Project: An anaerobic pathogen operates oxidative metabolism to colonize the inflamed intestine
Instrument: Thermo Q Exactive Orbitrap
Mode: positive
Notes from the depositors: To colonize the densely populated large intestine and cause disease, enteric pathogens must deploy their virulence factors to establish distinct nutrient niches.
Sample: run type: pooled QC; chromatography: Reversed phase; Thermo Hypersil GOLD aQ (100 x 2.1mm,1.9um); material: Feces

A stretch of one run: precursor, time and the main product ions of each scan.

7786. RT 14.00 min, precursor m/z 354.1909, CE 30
Peak m/z  int
78.0825  348
337.2526  999

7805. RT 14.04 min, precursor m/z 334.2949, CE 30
Peak m/z  int
51.7530  872
65.6114  982
89.2524  999
107.3001  957

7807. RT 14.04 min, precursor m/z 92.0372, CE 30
Peak m/z  int
52.0185  999
65.0260  133
70.8801  105
89.0023  322

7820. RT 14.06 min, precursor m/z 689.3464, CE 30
Peak m/z  int
117.8489  65
126.0220  458
146.0601  608
174.0548  309
192.0657  999
197.2268  54
337.2517  119
355.2621  105
462.2681  368
471.2081  56
480.2760  307
490.6726  59
498.2860  56

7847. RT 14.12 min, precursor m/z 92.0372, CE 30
Peak m/z  int
51.0079  167
52.0185  999
55.0809  189
88.9940  175
89.0020  252
92.0367  208

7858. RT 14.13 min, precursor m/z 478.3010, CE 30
Peak m/z  int
319.9712  769
398.7324  537
415.2370  903
425.3058  999

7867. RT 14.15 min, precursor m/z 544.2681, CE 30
Peak m/z  int
279.7082  14
322.0105  13
393.4382  15
426.1272  13
454.3465  15
471.6584  13
486.5742  16
544.2682  999

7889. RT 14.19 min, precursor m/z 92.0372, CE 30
Peak m/z  int
52.0186  999
89.0026  334

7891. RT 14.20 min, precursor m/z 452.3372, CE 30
Peak m/z  int
209.0840  364
209.9052  267
452.3339  999

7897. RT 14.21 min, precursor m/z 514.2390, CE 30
Peak m/z  int
107.9669  999
429.2613  210
451.2453  131
514.2384  501

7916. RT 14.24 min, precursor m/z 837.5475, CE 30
Peak m/z  int
429.2611  999
431.2764  277

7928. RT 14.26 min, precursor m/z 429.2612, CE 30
Peak m/z  int
429.2611  999
429.3980  7

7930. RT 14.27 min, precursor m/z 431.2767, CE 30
Peak m/z  int
431.2768  999
431.4160  7

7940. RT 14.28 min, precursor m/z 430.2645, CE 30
Peak m/z  int
85.0287  9
100.9929  9
117.0809  9
126.0219  22
142.9114  10
426.7162  10
430.2641  999

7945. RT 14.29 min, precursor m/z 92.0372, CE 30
Peak m/z  int
52.0186  999
58.8730  165
92.0371  322

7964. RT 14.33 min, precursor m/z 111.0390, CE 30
Peak m/z  int
70.0648  176
78.9992  149
88.0046  999
97.0097  178

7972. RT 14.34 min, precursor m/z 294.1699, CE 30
Peak m/z  int
72.6018  303
88.2266  339
89.4272  308
116.2664  360
123.9409  999
206.7550  322
209.6735  765
209.6958  626
294.1730  441

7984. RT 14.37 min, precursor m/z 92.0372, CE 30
Peak m/z  int
52.0186  999
60.1859  121
89.0023  282
92.0378  135

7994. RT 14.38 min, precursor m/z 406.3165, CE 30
Peak m/z  int
52.4113  988
56.0209  835
101.1162  820
129.6186  999
205.2873  938
225.6697  904

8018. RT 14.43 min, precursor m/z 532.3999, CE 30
Peak m/z  int
107.9668  999
277.9208  321
313.0592  140
326.1809  152
532.4017  645

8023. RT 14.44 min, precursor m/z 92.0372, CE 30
Peak m/z  int
52.0185  999
61.1839  113
63.1750  102
63.6539  109
65.0260  141
89.0023  321

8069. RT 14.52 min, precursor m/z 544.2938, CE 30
Peak m/z  int
103.9743  60
108.0847  54
145.1018  100
169.1006  67
227.1416  63
249.1642  77
267.1744  144
353.2488  69
365.2827  87
393.2789  508
411.2894  999
429.3008  993
447.3133  149
464.3423  59

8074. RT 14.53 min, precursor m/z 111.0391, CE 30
Peak m/z  int
70.0652  216
78.9995  157
88.0047  999
97.0098  220

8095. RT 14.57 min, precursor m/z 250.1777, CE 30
Peak m/z  int
250.1778  999
250.2380  6

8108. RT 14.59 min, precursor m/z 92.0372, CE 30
Peak m/z  int
52.0186  999
65.0262  174
89.0024  299
92.0373  218

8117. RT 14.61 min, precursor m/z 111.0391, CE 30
Peak m/z  int
69.0696  132
78.9992  203
88.0047  999
93.0702  88

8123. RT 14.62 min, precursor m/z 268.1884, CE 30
Peak m/z  int
245.2291  35
250.1785  273
268.1883  999

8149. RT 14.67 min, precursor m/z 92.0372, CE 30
Peak m/z  int
52.0186  999
89.0023  338
92.0373  172

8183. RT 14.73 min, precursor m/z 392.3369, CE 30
Peak m/z  int
118.0197  301
138.9096  275
149.0233  999
150.0269  305
279.2321  619
297.2419  621
332.8761  354

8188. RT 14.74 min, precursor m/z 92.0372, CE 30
Peak m/z  int
52.0186  999
65.0260  127
89.0023  383
92.0374  172

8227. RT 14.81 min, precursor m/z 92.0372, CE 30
Peak m/z  int
52.0186  999
63.4308  115
67.4518  105
73.2214  117
89.0027  345
92.0378  143

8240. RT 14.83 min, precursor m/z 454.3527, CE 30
Peak m/z  int
73.0485  620
73.0535  565
234.1091  601
454.3571  999

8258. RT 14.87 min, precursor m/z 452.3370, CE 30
Peak m/z  int
252.0151  64
310.7403  67
381.3142  145
397.6549  67
399.0901  67
399.3260  88
452.3366  999

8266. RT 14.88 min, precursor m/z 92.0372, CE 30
Peak m/z  int
52.0186  999
58.4849  88
67.2163  95
89.0021  201
92.0373  159

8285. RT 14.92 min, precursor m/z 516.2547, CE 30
Peak m/z  int
107.9669  892
431.2772  999
453.2583  208
516.2544  905

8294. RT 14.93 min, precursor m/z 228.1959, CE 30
Peak m/z  int
55.0546  277
67.0543  388
69.0701  215
81.0704  478
83.0860  491
95.0858  986
97.1016  357
109.1012  794
119.0858  167
133.1013  182
175.1484  999
193.1590  577
211.1699  283
228.1980  520

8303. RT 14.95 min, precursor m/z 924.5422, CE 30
Peak m/z  int
107.9668  208
431.2769  380
453.2588  93
516.2544  999

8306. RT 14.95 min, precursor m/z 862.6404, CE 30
Peak m/z  int
454.3529  999

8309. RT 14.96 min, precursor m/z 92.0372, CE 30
Peak m/z  int
52.0186  999
57.7395  83
89.0025  497
92.0373  191

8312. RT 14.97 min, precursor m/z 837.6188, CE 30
Peak m/z  int
97.0381  167
205.8249  163
355.2632  562
356.2669  999
357.2696  783
358.2730  262
373.2726  431
374.2765  665
375.2804  725
376.2817  319
427.3260  225
428.3235  406
429.2624  440
431.2795  237

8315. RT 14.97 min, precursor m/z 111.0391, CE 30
Peak m/z  int
70.0651  266
78.9994  108
88.0048  999

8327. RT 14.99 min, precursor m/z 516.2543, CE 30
Peak m/z  int
89.9949  66
107.9669  881
237.1810  79
292.0110  67
431.2783  999
453.2562  176
516.2532  745

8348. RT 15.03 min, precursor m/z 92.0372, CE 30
Peak m/z  int
52.0186  999
59.9308  130
89.0025  292
92.0372  177

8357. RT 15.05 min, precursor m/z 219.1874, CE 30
Peak m/z  int
77.0387  8
95.0493  12
105.0447  12
141.0010  19
219.1875  999

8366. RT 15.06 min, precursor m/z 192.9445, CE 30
Peak m/z  int
107.9669  999
119.0851  58
135.1176  55
137.0966  143
175.1490  109

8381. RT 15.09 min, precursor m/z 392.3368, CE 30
Peak m/z  int
91.0274  156
149.0237  539
150.0273  173
198.0947  160
328.2712  999
356.2663  350
374.2777  922

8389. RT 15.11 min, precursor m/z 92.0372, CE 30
Peak m/z  int
51.0843  85
52.0185  999
53.2109  90
89.0023  183
92.0371  148

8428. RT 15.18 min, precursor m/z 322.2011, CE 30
Peak m/z  int
85.2815  525
116.7923  637
125.7504  496
138.2699  500
154.5214  522
160.3295  468
191.1078  532
210.6686  999
214.6450  527
255.1602  531

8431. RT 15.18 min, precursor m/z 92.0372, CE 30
Peak m/z  int
52.0186  999
89.0023  314
90.1089  102
92.0372  186

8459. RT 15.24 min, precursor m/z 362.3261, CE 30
Peak m/z  int
107.9668  999
192.9445  212
277.9220  46

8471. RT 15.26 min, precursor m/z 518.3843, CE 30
Peak m/z  int
57.8008  999
75.3159  905

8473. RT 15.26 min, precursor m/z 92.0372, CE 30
Peak m/z  int
52.0185  999
71.1614  95
71.3631  96
71.6675  103
89.0026  140
92.0374  184

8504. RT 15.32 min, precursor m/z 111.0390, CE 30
Peak m/z  int
70.0650  188
78.9992  208
88.0046  999
97.0097  172

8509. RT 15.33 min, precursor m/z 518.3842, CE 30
Peak m/z  int
88.9327  632
107.9666  670
211.9465  579
295.3066  710
304.8934  803
455.3189  697
483.3109  999
501.3200  872

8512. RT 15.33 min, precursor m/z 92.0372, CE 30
Peak m/z  int
52.0186  999
65.0261  99
89.0020  135
92.0373  104

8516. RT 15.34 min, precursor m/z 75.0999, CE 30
Peak m/z  int
56.3265  18
72.0279  52
75.0999  999

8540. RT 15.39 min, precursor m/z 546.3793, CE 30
Peak m/z  int
50.0659  645
59.7307  675
67.2143  745
98.6617  787
99.3831  694
107.9669  999
138.2210  730
210.3867  799
213.0431  795
306.6248  756

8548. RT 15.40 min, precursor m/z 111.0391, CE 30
Peak m/z  int
53.9014  63
70.0653  288
78.9993  212
87.0055  59
88.0047  999
91.0549  70
97.0099  90

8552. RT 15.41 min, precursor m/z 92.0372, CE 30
Peak m/z  int
52.0186  999
65.0264  104
89.0026  229
92.0375  171

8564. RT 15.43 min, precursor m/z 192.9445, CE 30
Peak m/z  int
95.0860  49
107.9669  999
137.0965  90
175.1489  63

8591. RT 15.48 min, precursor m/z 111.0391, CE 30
Peak m/z  int
70.0653  261
78.9992  238
88.0045  999
97.0098  179

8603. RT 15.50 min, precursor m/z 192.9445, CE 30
Peak m/z  int
107.9669  999
137.0961  79
175.1482  60

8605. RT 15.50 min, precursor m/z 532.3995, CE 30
Peak m/z  int
107.9669  999
160.0342  111
192.9448  144
215.0632  95
277.9225  176
362.9002  143

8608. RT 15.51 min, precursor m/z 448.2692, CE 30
Peak m/z  int
107.9669  999
119.0549  62
159.1168  83
192.9447  180
197.0801  102
235.0964  85
255.9846  41
277.9220  284
285.8318  47
294.8895  50
385.2018  114

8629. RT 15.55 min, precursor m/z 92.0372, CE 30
Peak m/z  int
52.0185  999
65.0260  109
84.8636  98
89.0023  178
92.0374  145

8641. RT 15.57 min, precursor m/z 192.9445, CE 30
Peak m/z  int
107.9669  999
135.1171  42
137.0965  71
175.1486  59

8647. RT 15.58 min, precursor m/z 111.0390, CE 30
Peak m/z  int
70.0653  397
71.0895  60
78.9994  148
88.0047  999
97.0097  170

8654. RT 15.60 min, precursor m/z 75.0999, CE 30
Peak m/z  int
63.0227  17
67.7986  17
72.0278  28
73.5822  14
75.0999  999

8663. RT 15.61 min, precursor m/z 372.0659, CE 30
Peak m/z  int
69.8771  163
86.0918  141
98.9843  999
107.9670  281
174.9927  351
251.0003  400
286.7359  164
288.2638  170
312.2072  197
327.0089  357

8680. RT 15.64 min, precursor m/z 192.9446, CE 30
Peak m/z  int
107.9669  999
137.0964  83
175.1486  65

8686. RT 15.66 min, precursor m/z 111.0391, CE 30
Peak m/z  int
70.0653  265
78.9994  125
88.0047  999
94.8908  63
95.1016  62
97.0097  112

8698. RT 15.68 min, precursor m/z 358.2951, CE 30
Peak m/z  int
85.0730  693
125.8612  651
192.0082  642
197.0813  999
210.0537  870
242.2362  877
273.1436  916
277.2150  708

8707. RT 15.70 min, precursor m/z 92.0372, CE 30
Peak m/z  int
52.0186  999
65.0261  109
89.0022  178
92.0375  176

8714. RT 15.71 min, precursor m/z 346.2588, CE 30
Peak m/z  int
58.0733  902
76.9347  855
162.0918  909
263.8620  935
325.3690  999

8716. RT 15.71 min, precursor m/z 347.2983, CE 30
Peak m/z  int
85.0289  725
285.2071  74
347.2986  999

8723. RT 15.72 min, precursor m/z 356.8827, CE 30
Peak m/z  int
107.9669  999

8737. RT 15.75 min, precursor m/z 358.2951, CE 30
Peak m/z  int
67.9947  183
131.0251  195
146.8715  183
206.9522  183
210.0567  402
224.9806  178
254.0550  259
295.2249  999

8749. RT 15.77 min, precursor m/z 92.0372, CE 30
Peak m/z  int
52.0186  999
65.0259  108
89.0025  236
92.0374  114

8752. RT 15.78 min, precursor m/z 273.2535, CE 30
Peak m/z  int
217.1589  400
228.1947  999

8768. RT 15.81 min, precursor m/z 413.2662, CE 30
Peak m/z  int
413.1367  6
413.2661  999
413.3955  7

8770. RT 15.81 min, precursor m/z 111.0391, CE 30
Peak m/z  int
70.0652  160
78.9994  175
88.0047  999
97.0098  128

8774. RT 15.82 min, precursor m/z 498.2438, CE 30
Peak m/z  int
107.9669  155
413.2664  999
435.2485  605
498.2436  272

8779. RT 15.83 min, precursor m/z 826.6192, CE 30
Peak m/z  int
391.2827  67
436.3425  999

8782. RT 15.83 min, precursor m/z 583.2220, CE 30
Peak m/z  int
88.8667  48
107.9670  101
160.1478  46
212.1274  60
350.3773  54
413.2661  524
435.2487  999
485.4807  51
498.2391  492
520.2267  474

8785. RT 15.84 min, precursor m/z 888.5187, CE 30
Peak m/z  int
107.9670  82
413.2664  681
435.2478  434
498.1608  47
498.2444  999

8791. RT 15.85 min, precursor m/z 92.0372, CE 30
Peak m/z  int
50.4031  70
52.0185  999
65.6645  75
69.2441  73
71.5113  78
89.0022  215
89.5290  68
92.0370  184

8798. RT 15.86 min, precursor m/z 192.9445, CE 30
Peak m/z  int
107.9669  999
137.0965  91
175.1485  56

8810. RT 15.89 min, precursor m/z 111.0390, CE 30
Peak m/z  int
70.0651  235
72.0457  57
78.9993  201
88.0047  999
97.0100  186

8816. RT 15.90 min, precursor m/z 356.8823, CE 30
Peak m/z  int
107.9669  999
151.0762  52

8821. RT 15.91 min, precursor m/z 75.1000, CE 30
Peak m/z  int
57.0529  19
71.7030  17
75.0999  999

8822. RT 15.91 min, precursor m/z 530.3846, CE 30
Peak m/z  int
60.1287  876
64.5445  999
66.4831  882
78.5259  830
102.9547  849
142.8965  882
316.4382  985
